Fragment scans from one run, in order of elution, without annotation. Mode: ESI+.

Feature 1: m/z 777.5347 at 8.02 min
777.330		1
777.534		100

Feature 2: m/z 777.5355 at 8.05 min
777.535		100

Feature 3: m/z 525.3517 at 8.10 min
117.088		2
522.320		2
523.352		2
525.351		100

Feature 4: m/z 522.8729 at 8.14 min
184.070		63
310.186		34
313.198		47
331.210		49
389.255		52
447.299		100
505.336		36

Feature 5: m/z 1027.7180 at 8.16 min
1027.713		100

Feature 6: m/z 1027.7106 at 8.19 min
1027.715		100

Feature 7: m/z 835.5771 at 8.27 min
835.387		1
835.578		100

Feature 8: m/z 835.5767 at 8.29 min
157.123		1
835.577		100

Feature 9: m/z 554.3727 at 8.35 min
299.195		65
300.203		13
315.186		2
447.298		3
551.362		2
554.373		100

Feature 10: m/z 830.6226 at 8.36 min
99.081		18
157.122		100
299.194		25
311.197		15
830.618		15

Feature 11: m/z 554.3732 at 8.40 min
117.091		1
175.134		1
299.195		2
331.210		1
371.240		1
389.255		3
447.293		2
505.334		2
551.366		1
551.853		1
554.373		100

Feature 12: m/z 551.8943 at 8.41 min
117.093		74
175.133		33
313.204		31
331.204		40
389.257		64
390.253		31
447.292		64
505.337		100
506.335		33

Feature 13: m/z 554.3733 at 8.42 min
117.090		1
331.210		1
389.246		1
447.296		1
448.293		1
505.322		1
551.361		1
554.373		100

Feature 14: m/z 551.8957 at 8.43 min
117.093		60
233.173		34
313.203		27
331.213		39
371.245		40
389.254		77
447.296		77
505.334		100

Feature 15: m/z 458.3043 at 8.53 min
457.347		5
458.303		100
458.803		46

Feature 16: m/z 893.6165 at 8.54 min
117.090		1
890.669		1
893.619		100

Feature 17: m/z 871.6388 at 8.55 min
99.080		24
101.097		4
115.075		13
117.090		12
157.123		100
158.125		12
159.139		3
175.133		7
215.165		13
233.180		3
251.181		4
273.210		4

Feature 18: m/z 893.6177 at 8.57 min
157.125		1
893.619		100

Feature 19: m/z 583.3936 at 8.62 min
117.092		2
331.209		1
371.239		1
389.249		1
447.290		1
505.337		2
558.020		1
563.385		1
564.377		1
580.883		1
583.394		100

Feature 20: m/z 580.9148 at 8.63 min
117.090		44
175.134		37
233.179		25
313.200		29
331.206		44
371.239		24
389.253		65
429.286		27
447.289		94
448.292		38
505.332		100
563.386		41

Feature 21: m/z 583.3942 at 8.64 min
117.090		1
175.134		1
186.125		1
313.199		1
331.211		1
371.240		1
389.256		2
447.296		2
503.322		1
505.334		1
558.014		1
563.389		1
580.391		1
583.394		100

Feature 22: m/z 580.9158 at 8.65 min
117.093		21
157.103		22
175.133		35
186.127		18
313.198		22
331.213		26
389.255		100
390.256		24
447.295		58
448.295		21
505.339		37
506.334		21
563.377		29

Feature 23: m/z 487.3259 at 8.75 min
466.298		6
487.325		100

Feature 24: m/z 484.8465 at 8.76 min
157.126		100
371.249		83

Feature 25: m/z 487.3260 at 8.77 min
484.310		2
487.327		100

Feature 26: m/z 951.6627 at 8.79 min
157.122		1
951.663		100

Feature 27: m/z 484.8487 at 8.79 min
157.124		99
466.301		100

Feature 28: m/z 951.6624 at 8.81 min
157.123		2
951.662		100

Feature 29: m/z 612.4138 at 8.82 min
313.204		1
389.253		2
447.299		2
505.331		2
563.378		1
605.041		1
612.416		100

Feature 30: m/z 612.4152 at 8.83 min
117.092		1
157.104		1
233.177		1
313.207		1
332.215		1
389.253		1
390.263		1
429.283		1
445.280		1
447.292		2
505.342		1
506.342		1
563.383		1
612.416		100

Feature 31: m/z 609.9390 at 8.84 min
117.092		63
157.102		17
175.135		21
233.169		32
313.198		17
331.209		28
371.243		20
389.251		84
447.292		100
448.298		21
505.338		60
563.380		62
564.382		21

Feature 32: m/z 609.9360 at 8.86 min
117.091		68
157.104		25
157.121		25
175.136		35
186.125		22
233.174		38
313.199		18
331.209		31
332.218		18
371.242		28
389.251		100
390.252		26
429.285		23
447.293		77
448.301		25
505.336		81
506.344		22
563.380		41

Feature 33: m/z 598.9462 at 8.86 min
117.090		48
157.122		16
175.133		37
255.159		17
313.201		28
331.210		28
389.253		81
390.254		27
429.282		9
445.283		12
447.295		100
448.297		22
487.327		11
505.338		74
506.335		25
561.361		11
563.381		59
564.386		10

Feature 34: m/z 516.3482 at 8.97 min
515.391		4
516.346		100
516.729		3

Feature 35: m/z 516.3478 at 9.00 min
157.124		2
353.228		2
495.826		2
516.347		100

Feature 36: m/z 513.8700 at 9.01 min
157.122		100
495.321		37

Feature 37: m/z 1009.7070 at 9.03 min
99.085		1
157.121		1
158.128		1
215.169		1
1005.750		1
1009.704		100

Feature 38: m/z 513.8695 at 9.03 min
157.123		100
495.325		70

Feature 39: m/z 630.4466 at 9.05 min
117.092		74
157.103		22
157.124		24
175.135		43
233.175		17
313.201		39
331.211		34
371.242		22
389.253		81
390.259		23
447.295		100
448.302		29
505.338		92
506.339		27
561.366		21
563.381		56
564.384		25
621.419		50

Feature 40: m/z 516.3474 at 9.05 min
157.122		1
516.348		100

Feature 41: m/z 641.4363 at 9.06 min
117.091		1
175.130		1
186.123		1
313.203		1
331.208		1
389.252		1
447.293		2
448.298		1
505.337		2
506.329		1
563.379		1
564.388		1
621.420		1
641.437		100

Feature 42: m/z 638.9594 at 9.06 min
117.092		46
157.127		23
175.133		27
186.126		22
233.176		30
255.157		26
313.202		23
331.211		44
371.244		17
389.249		67
445.276		21
447.295		83
448.300		27
505.332		83
506.338		25
563.379		100
564.386		17
621.422		33

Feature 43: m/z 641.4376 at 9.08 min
117.092		1
175.130		1
186.123		1
233.173		1
313.200		1
331.209		1
389.253		2
390.258		1
447.292		2
448.298		1
505.336		1
563.386		1
621.420		1
641.437		100

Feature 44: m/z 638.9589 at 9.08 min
117.090		58
157.102		24
175.133		59
186.124		13
233.175		16
313.192		13
331.205		34
371.235		16
389.250		70
390.262		16
447.296		100
448.295		28
505.336		72
506.334		32
563.374		48
564.378		15
619.408		19
621.417		24

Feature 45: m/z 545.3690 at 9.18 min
494.015		2
545.369		100

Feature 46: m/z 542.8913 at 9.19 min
157.122		100
524.347		66

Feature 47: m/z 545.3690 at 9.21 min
157.124		1
524.345		2
545.370		100

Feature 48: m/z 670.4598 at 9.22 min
117.089		2
175.133		1
186.125		1
215.146		1
233.175		1
331.211		1
389.250		2
447.295		2
505.339		2
563.384		1
622.424		1
670.459		100

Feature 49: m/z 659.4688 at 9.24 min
117.092		58
157.106		27
157.124		26
175.134		54
186.126		18
233.178		24
313.202		30
331.210		31
371.242		20
389.254		92
390.261		20
447.297		100
448.304		19
505.341		89
506.345		18
563.384		60
564.384		17
621.425		47

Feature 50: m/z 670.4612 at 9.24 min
117.093		1
157.102		1
175.134		1
186.123		1
233.174		1
313.200		1
331.211		1
389.253		2
447.298		2
448.303		1
505.337		2
506.351		1
545.362		1
563.381		2
621.426		1
670.460		100

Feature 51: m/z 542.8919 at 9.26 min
157.122		47
524.352		100
524.846		41

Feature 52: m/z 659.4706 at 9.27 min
117.092		45
157.104		20
157.123		20
175.134		40
186.126		17
233.176		24
313.203		28
331.212		41
389.253		81
390.257		18
447.297		100
448.301		24
505.339		93
506.339		27
563.381		65
564.384		20
621.425		36
622.426		19

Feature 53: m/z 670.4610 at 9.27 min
117.092		1
175.134		1
186.126		1
233.181		1
313.205		1
331.210		1
389.254		2
447.296		2
505.341		2
506.341		1
563.383		2
564.387		1
621.418		1
670.461		100

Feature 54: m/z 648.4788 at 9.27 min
59.053		13
79.065		11
87.045		55
99.082		43
108.087		85
115.077		57
117.092		100
118.097		10
137.108		34
157.123		73
158.127		9
166.129		20
175.134		86
215.165		11
233.179		43
309.228		21
367.272		11
425.317		10

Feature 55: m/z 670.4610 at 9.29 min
117.092		1
157.105		1
175.135		1
233.177		1
313.200		1
331.213		1
389.255		2
447.296		2
448.303		1
505.337		2
563.383		1
621.425		1
670.461		100

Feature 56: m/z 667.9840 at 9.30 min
117.094		36
157.107		18
175.135		37
186.125		32
215.146		20
233.174		24
313.199		36
331.213		29
389.256		85
390.263		18
447.299		100
448.302		24
503.320		19
505.339		84
506.342		22
563.383		50
621.421		35
622.430		19

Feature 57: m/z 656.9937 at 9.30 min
117.092		46
157.107		16
157.122		16
175.134		41
186.125		14
233.177		20
313.201		24
331.211		28
371.243		16
389.254		79
390.258		17
447.296		100
505.338		74
506.343		21
561.366		14
563.381		64
564.385		16
621.422		38

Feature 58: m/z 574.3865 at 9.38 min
574.387		100

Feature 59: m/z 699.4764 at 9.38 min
313.203		3
389.255		2
447.290		3
699.479		100

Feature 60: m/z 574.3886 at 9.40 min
157.123		1
553.370		1
572.045		1
574.389		100

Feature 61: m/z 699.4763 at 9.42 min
117.092		2
157.103		1
175.134		1
186.125		1
291.218		1
313.201		1
331.207		1
389.248		2
390.255		1
447.292		1
448.302		1
505.335		2
561.371		1
563.379		1
621.429		1
679.467		1
699.477		100

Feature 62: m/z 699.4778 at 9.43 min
117.093		2
157.104		1
175.131		1
186.123		1
331.203		1
389.253		2
447.295		2
448.297		1
505.339		2
506.335		1
563.378		2
564.388		1
621.422		2
622.427		1
679.463		1
680.458		1
699.478		100

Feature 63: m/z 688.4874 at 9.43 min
117.091		60
157.104		17
175.133		45
233.174		33
313.198		22
331.208		19
389.252		73
390.256		16
429.282		17
447.294		100
448.297		18
505.336		82
561.362		15
563.379		69
564.378		23
621.420		47
622.419		16
679.461		32

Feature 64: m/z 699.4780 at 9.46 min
117.091		1
157.104		1
175.134		1
186.124		1
313.195		1
331.209		1
389.252		2
447.293		2
505.337		2
563.376		2
621.418		1
679.459		1
699.478		100

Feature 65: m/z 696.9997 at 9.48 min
117.091		42
157.103		24
157.124		18
175.132		32
186.124		27
233.176		20
313.201		23
331.211		30
389.252		65
447.296		100
448.295		22
505.335		72
506.339		22
563.379		64
564.386		24
621.420		50
622.425		19
679.463		35

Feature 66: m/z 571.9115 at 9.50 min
157.118		100
553.359		87

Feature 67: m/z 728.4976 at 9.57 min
447.294		5
563.374		4
621.424		5
679.473		4
699.479		6
699.985		4
700.484		4
728.499		100

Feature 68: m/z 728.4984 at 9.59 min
117.091		1
157.105		1
175.136		1
186.123		2
233.175		1
331.210		1
371.249		1
389.253		3
447.294		3
448.289		1
505.336		3
506.334		1
545.372		1
563.380		2
621.416		2
679.454		1
699.987		1
728.498		100

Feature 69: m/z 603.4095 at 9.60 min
157.123		2
582.384		1
582.889		1
603.409		100

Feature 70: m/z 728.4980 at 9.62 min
117.091		2
157.105		1
175.133		1
186.124		1
215.144		1
233.175		1
331.213		1
389.252		2
390.256		1
447.293		3
448.297		1
505.337		3
563.380		3
564.378		1
621.420		1
622.421		1
679.465		1
728.498		100

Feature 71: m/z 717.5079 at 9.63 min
117.091		54
157.103		24
157.122		21
175.133		59
186.124		23
233.175		25
313.199		26
331.211		29
371.241		19
389.252		77
447.293		100
505.336		88
506.339		31
563.378		72
564.380		28
621.419		58
622.424		18
679.463		37

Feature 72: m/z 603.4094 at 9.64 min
99.083		1
157.120		1
582.388		1
603.410		100

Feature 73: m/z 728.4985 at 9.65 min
117.092		1
157.104		1
175.134		1
186.124		1
233.176		1
313.199		1
331.211		1
389.251		2
447.293		3
448.299		1
505.335		2
506.340		1
563.378		2
564.381		1
621.421		1
622.421		1
679.463		1
728.499		100

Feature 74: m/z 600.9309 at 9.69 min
157.127		100

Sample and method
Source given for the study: food fermentation metagenome
Instrument: maXis
Preparation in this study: Standard ethanol extraction; C18 reversed-phase UHPLC, Bruker maXis Impact QTOF, positive polarity LC-MS/MS.
Run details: material: Belgian Abbey Yeast; food category: Yeast; method: C18 RP-UHPLC, positive polarity, maXis Impact; extract: ethanol
Data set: GFOP - Food - Plate18 fermentedLQ
Accession: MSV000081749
